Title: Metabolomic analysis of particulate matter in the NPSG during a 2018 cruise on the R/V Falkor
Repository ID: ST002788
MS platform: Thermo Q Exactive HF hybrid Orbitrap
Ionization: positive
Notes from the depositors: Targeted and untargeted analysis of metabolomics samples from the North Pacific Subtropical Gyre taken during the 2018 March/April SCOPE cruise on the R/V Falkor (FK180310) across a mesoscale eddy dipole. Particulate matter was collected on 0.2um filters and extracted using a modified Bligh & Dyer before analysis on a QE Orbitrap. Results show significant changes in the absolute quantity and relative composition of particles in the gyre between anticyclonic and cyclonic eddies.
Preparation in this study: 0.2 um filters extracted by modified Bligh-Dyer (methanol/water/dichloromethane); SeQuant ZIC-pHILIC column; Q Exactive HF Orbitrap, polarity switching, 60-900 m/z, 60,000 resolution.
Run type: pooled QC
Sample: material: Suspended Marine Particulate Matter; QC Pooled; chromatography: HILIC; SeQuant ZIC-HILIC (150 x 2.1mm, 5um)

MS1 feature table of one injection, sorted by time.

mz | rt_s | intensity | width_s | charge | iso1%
368.098 | 659 | 4.1e4 | 18 | - | -
163.098 | 659 | 3.9e4 | 47 | - | -
117.103 | 659 | 3.4e4 | 12 | - | -
137.060 | 659 | 3.4e4 | 55 | - | -
140.037 | 659 | 3.3e4 | 19 | - | -
259.118 | 659 | 3.2e4 | 11 | - | -
148.097 | 659 | 2.8e4 | 16 | - | -
106.087 | 660 | 1.1e5 | 197 | - | -
229.144 | 660 | 6.2e4 | 273 | - | -
213.149 | 660 | 5.2e4 | 189 | - | -
276.181 | 660 | 4.9e4 | 217 | - | -
202.180 | 660 | 3.8e4 | 49 | - | -
149.060 | 660 | 3.6e4 | 36 | - | -
160.097 | 660 | 3.4e4 | 39 | - | -
256.264 | 660 | 3.4e4 | 26 | - | -
182.045 | 661 | 1.2e5 | 79 | - | -
336.202 | 661 | 1.1e5 | 219 | - | -
278.160 | 661 | 1.1e5 | 177 | - | -
380.228 | 661 | 6.5e4 | 144 | - | -
128.082 | 661 | 4.8e4 | 217 | - | -
139.087 | 661 | 4.3e4 | 123 | - | -
382.244 | 661 | 3.4e4 | 8 | - | -
352.197 | 661 | 3.4e4 | 29 | - | -
192.138 | 661 | 3.3e4 | 30 | - | -
108.081 | 661 | 3.0e4 | 21 | - | -
155.070 | 662 | 1.1e5 | 136 | - | -
87.045 | 662 | 7.4e4 | 12 | - | -
308.171 | 662 | 6.5e4 | 224 | - | -
364.233 | 662 | 4.6e4 | 120 | - | -
138.103 | 662 | 3.5e4 | 18 | - | -
227.278 | 662 | 3.3e4 | 24 | - | -
346.223 | 662 | 3.0e4 | 15 | - | -
267.977 | 662 | 2.8e4 | 5 | - | -
105.066 | 662 | 2.8e4 | 10 | - | -
113.096 | 663 | 3.2e4 | 10 | - | -
242.139 | 663 | 2.9e4 | 15 | - | -
142.048 | 664 | 4.3e4 | 6 | - | -
133.101 | 664 | 3.7e4 | 38 | - | -
163.133 | 664 | 2.8e4 | 16 | - | -
150.121 | 664 | 2.8e4 | 8 | - | -
